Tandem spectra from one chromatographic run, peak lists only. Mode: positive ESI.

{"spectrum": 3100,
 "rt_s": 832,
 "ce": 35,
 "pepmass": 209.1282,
 "peak_list": [[152.945, 4], [163.131, 30], [191.131, 49], [192.177, 7], [193.116, 100]]}

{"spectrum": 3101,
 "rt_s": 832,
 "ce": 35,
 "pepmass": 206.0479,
 "peak_list": [[160.065, 100]]}

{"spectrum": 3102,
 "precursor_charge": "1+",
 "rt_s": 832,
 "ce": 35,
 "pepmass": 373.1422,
 "peak_list": [[118.953, 5], [151.177, 70], [168.134, 100], [206.001, 28], [254.109, 11], [309.061, 5], [327.116, 14], [329.180, 5], [342.393, 6], [352.042, 5], [355.116, 37], [357.143, 51], [363.770, 7], [365.372, 6]]}

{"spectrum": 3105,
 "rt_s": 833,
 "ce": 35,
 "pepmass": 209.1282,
 "peak_list": [[153.044, 6], [163.060, 16], [191.053, 51], [193.103, 100]]}

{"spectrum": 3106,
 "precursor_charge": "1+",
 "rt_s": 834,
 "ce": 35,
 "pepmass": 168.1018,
 "peak_list": [[151.115, 100]]}

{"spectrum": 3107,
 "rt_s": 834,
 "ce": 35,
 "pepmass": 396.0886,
 "peak_list": [[177.095, 24], [209.034, 4], [267.043, 13], [306.038, 100]]}

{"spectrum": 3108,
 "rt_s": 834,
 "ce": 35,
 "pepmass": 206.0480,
 "peak_list": [[160.020, 100]]}

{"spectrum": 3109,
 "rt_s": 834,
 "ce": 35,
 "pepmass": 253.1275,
 "peak_list": [[90.953, 33], [120.083, 79], [151.161, 9], [163.075, 16], [182.107, 31], [197.041, 22], [207.041, 43], [208.035, 76], [216.996, 15], [221.153, 23], [225.208, 14], [235.079, 100], [236.280, 16], [237.043, 67]]}

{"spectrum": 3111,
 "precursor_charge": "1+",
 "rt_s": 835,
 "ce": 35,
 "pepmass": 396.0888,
 "peak_list": [[176.996, 26], [267.034, 13], [306.061, 100]]}

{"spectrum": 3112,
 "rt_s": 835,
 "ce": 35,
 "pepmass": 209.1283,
 "peak_list": [[153.141, 5], [163.064, 11], [191.057, 67], [192.082, 11], [193.067, 100]]}

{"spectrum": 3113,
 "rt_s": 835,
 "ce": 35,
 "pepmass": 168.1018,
 "peak_list": [[151.077, 100]]}

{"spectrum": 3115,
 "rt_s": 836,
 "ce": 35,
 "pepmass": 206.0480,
 "peak_list": [[160.052, 100]]}

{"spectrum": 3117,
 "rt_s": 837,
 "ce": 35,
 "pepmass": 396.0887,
 "peak_list": [[176.988, 23], [208.994, 4], [266.997, 12], [306.028, 100]]}

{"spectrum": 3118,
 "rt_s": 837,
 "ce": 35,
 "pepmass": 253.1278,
 "peak_list": [[91.047, 27], [120.109, 100], [163.102, 21], [182.158, 28], [197.094, 14], [207.111, 53], [208.238, 60], [210.983, 16], [211.944, 19], [217.108, 18], [221.102, 18], [225.059, 16], [235.045, 96], [236.769, 52]]}

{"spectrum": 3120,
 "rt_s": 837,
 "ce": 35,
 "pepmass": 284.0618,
 "peak_list": [[105.140, 11], [116.112, 7], [117.087, 17], [137.010, 5], [145.048, 6], [162.013, 30], [163.103, 100], [194.935, 31], [238.040, 4], [266.095, 5], [266.933, 6]]}

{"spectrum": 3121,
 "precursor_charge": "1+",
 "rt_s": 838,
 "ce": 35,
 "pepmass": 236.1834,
 "peak_list": [[86.122, 100], [87.110, 63], [151.080, 5], [166.112, 53]]}

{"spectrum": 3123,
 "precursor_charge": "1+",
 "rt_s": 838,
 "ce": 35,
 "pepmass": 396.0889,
 "peak_list": [[177.058, 23], [267.051, 13], [306.042, 100]]}

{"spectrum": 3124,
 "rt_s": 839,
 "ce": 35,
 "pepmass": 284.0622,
 "peak_list": [[105.084, 10], [116.109, 7], [117.154, 15], [145.096, 7], [162.121, 29], [163.029, 100], [195.065, 31]]}

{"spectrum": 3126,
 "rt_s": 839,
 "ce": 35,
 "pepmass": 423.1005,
 "peak_list": [[294.055, 100], [348.145, 8]]}

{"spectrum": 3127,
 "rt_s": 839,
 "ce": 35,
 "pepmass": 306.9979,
 "peak_list": [[130.041, 32], [205.003, 5], [217.071, 7], [218.940, 5], [241.048, 6], [261.084, 18], [265.949, 100], [289.118, 12]]}

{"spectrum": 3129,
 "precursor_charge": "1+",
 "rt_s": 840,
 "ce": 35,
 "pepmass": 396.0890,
 "peak_list": [[177.059, 27], [208.945, 4], [267.074, 13], [306.066, 100]]}

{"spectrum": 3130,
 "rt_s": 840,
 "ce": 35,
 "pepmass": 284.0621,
 "peak_list": [[105.087, 8], [116.119, 6], [117.151, 13], [144.999, 6], [162.088, 28], [163.093, 100], [195.053, 29]]}

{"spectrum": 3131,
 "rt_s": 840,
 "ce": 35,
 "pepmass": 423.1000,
 "peak_list": [[294.084, 100], [348.126, 9]]}

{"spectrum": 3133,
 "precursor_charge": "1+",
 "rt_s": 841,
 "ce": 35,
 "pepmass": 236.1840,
 "peak_list": [[151.105, 10], [166.110, 100], [190.090, 4], [221.084, 5]]}

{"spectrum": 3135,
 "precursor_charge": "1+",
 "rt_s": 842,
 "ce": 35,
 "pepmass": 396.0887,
 "peak_list": [[177.105, 25], [267.108, 12], [306.068, 100]]}

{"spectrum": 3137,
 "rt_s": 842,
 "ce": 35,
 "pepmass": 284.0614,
 "peak_list": [[105.082, 9], [116.080, 5], [117.023, 17], [145.103, 6], [162.131, 37], [163.059, 100], [194.996, 29], [265.225, 5]]}

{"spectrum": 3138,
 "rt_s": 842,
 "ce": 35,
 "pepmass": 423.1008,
 "peak_list": [[294.132, 100], [348.116, 8]]}

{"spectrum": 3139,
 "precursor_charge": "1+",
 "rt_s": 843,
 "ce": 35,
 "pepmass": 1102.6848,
 "peak_list": [[339.179, 10], [485.341, 17], [486.353, 21], [505.261, 6], [647.306, 25], [648.385, 33], [665.328, 80], [666.365, 100], [892.451, 12], [893.437, 10], [989.247, 6], [1043.953, 8], [1044.623, 25], [1084.627, 52]]}

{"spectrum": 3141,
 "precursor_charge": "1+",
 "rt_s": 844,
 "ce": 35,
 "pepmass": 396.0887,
 "peak_list": [[177.077, 25], [209.037, 4], [267.004, 13], [306.067, 100]]}

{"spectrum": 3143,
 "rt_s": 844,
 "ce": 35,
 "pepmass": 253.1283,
 "peak_list": [[91.023, 35], [163.060, 26], [182.185, 71], [188.974, 56], [197.213, 20], [207.137, 100], [208.203, 73], [211.156, 16], [211.996, 30], [217.131, 13], [221.109, 53], [224.945, 26], [235.145, 94], [236.864, 77]]}

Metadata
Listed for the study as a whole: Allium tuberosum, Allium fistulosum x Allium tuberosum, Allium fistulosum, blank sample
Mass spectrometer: LTQ-FT (Thermo Fisher Scientific)
Sample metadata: tissue: leaf; cultivar: Nakamidori; organism: Allium fistulosum x Allium tuberosum
Title: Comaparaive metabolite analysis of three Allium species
